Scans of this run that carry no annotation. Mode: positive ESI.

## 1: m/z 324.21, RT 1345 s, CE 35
High (>20%): m/z 268.10
Low (<5%): m/z 132.00, 212.08

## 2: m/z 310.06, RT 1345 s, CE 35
High (>20%): m/z 291.98
Low (<5%): m/z 180.93, 293.16

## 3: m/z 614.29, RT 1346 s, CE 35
High (>20%): m/z 305.30, 355.14, 356.03, 485.20, 596.22, 596.94
Mid (5-20%): m/z 262.19, 335.39, 397.30, 415.31, 422.03, 438.98, 467.02, 480.45, 481.25, 493.94, 503.56, 516.20, 523.77, 526.19, 527.70, 535.35, 578.40, 595.53
Low (<5%): m/z 232.05, 299.11, 479.82, 568.11

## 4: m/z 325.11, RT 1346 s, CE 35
High (>20%): m/z 268.12, 269.13
Low (<5%): m/z 211.97, 288.98

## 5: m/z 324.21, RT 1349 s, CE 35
High (>20%): m/z 268.13
Low (<5%): m/z 131.99, 212.02

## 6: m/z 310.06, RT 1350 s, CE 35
High (>20%): m/z 291.96
Low (<5%): m/z 274.05, 293.05

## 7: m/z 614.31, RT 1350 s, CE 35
High (>20%): m/z 311.15, 355.37, 485.00, 596.15
Mid (5-20%): m/z 220.90, 260.23, 287.97, 394.27, 399.98, 425.96, 432.55, 452.00, 472.98, 516.02, 517.34, 524.12, 539.03, 547.62

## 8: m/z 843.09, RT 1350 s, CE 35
High (>20%): m/z 552.72, 587.30, 599.63, 693.37, 744.80

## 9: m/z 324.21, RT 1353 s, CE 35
High (>20%): m/z 268.11
Low (<5%): m/z 132.00, 212.13

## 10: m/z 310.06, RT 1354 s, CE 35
High (>20%): m/z 292.00

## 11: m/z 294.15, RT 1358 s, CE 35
High (>20%): m/z 276.10
Mid (5-20%): m/z 258.00
Low (<5%): m/z 248.17, 249.02

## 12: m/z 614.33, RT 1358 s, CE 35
High (>20%): m/z 355.09, 356.07, 484.58, 485.38, 516.08, 551.75, 596.12
Mid (5-20%): m/z 189.10, 303.28, 311.47, 426.05, 456.52, 509.28, 554.08, 567.81, 572.63, 587.77
Low (<5%): m/z 174.91, 212.01, 307.09, 327.38, 421.31, 482.00, 539.23, 578.42, 597.67

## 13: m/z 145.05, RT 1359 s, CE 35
High (>20%): m/z 98.88, 126.86
Low (<5%): m/z 84.89

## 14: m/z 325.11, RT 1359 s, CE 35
High (>20%): m/z 268.13, 269.16
Low (<5%): m/z 212.02, 289.00

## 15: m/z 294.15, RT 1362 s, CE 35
High (>20%): m/z 276.05
Mid (5-20%): m/z 249.06
Low (<5%): m/z 248.07, 258.12

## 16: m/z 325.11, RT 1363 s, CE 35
High (>20%): m/z 268.12, 269.17
Low (<5%): m/z 212.04, 288.87

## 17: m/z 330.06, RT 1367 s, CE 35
High (>20%): m/z 135.90
Low (<5%): m/z 202.10

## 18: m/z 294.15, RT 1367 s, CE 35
High (>20%): m/z 276.09
Mid (5-20%): m/z 249.16
Low (<5%): m/z 248.11, 258.13

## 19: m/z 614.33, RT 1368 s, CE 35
High (>20%): m/z 355.04, 356.13, 410.50, 421.76, 434.01, 485.14, 517.84, 523.96, 561.07, 595.94
Mid (5-20%): m/z 309.18, 421.04, 445.25, 455.07, 464.42, 465.18, 482.27, 484.38, 485.75, 516.42, 533.93, 569.81, 605.94
Low (<5%): m/z 481.17

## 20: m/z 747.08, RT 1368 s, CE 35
High (>20%): m/z 269.83, 314.06, 423.08, 479.32, 512.30, 555.16, 624.12, 634.15, 730.48

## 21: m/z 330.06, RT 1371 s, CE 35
High (>20%): m/z 135.91
Low (<5%): m/z 202.01, 312.07

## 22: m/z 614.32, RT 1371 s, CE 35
High (>20%): m/z 421.95, 434.51, 485.08, 596.05
Mid (5-20%): m/z 221.32, 223.24, 330.26, 349.57, 355.03, 356.33, 423.25, 452.06, 466.09, 481.05, 515.93, 516.91, 518.78, 520.16, 525.42, 569.65
Low (<5%): m/z 285.41, 359.25, 437.79, 568.22

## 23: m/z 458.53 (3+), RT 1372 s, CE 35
High (>20%): m/z 415.94, 587.99, 623.32, 623.97
Mid (5-20%): m/z 309.08, 410.06, 413.00, 440.10, 444.52, 446.77, 516.24, 559.47, 579.08, 614.26, 614.87
Low (<5%): m/z 200.00, 291.13, 404.20

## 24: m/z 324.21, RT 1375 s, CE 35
High (>20%): m/z 268.13
Low (<5%): m/z 212.07

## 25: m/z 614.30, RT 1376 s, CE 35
High (>20%): m/z 274.20, 350.48, 379.24, 415.49, 467.10, 484.68, 485.32, 567.87, 596.19
Mid (5-20%): m/z 200.05, 341.25, 351.26, 354.88, 356.19, 389.44, 421.04, 421.97, 433.12, 434.51, 463.40, 464.12, 469.96, 474.19, 491.57, 496.21, 515.90, 534.08, 539.34, 551.93, 580.15, 597.03

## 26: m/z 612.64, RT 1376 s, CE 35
High (>20%): m/z 355.13, 484.32, 563.07, 595.03
Mid (5-20%): m/z 351.89, 378.40, 392.03, 419.20, 425.91, 432.19, 434.16, 437.25, 445.27, 499.06, 514.04, 515.01, 550.92, 567.53, 568.15, 577.43, 593.75, 595.70, 602.93
Low (<5%): m/z 176.68, 218.99, 221.92, 266.70, 282.97, 283.91, 298.68, 398.97, 423.03, 455.91, 480.18, 508.39, 511.79

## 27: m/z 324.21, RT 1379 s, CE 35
High (>20%): m/z 268.11
Low (<5%): m/z 131.96, 212.10

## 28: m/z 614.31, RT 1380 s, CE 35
High (>20%): m/z 347.85, 355.20, 356.10, 485.13, 592.43, 596.14, 597.53
Mid (5-20%): m/z 259.99, 305.43, 371.11, 389.46, 422.06, 434.28, 440.20, 444.97, 481.84, 482.75, 515.96, 539.28, 569.90, 578.20
Low (<5%): m/z 451.96, 497.49, 546.34, 568.57

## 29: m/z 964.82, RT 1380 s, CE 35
High (>20%): m/z 831.64, 865.92

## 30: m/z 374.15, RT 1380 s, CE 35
High (>20%): m/z 147.91, 356.10
Mid (5-20%): m/z 115.92, 259.12
Low (<5%): m/z 129.96, 338.19

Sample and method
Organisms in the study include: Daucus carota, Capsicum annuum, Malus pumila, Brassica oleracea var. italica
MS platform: LTQ-FT (Thermo Fisher Scientific)
Sample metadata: organism: Capsicum annuum; tissue: fruit; isolate: KDRI2022_SE62_KP009
Title: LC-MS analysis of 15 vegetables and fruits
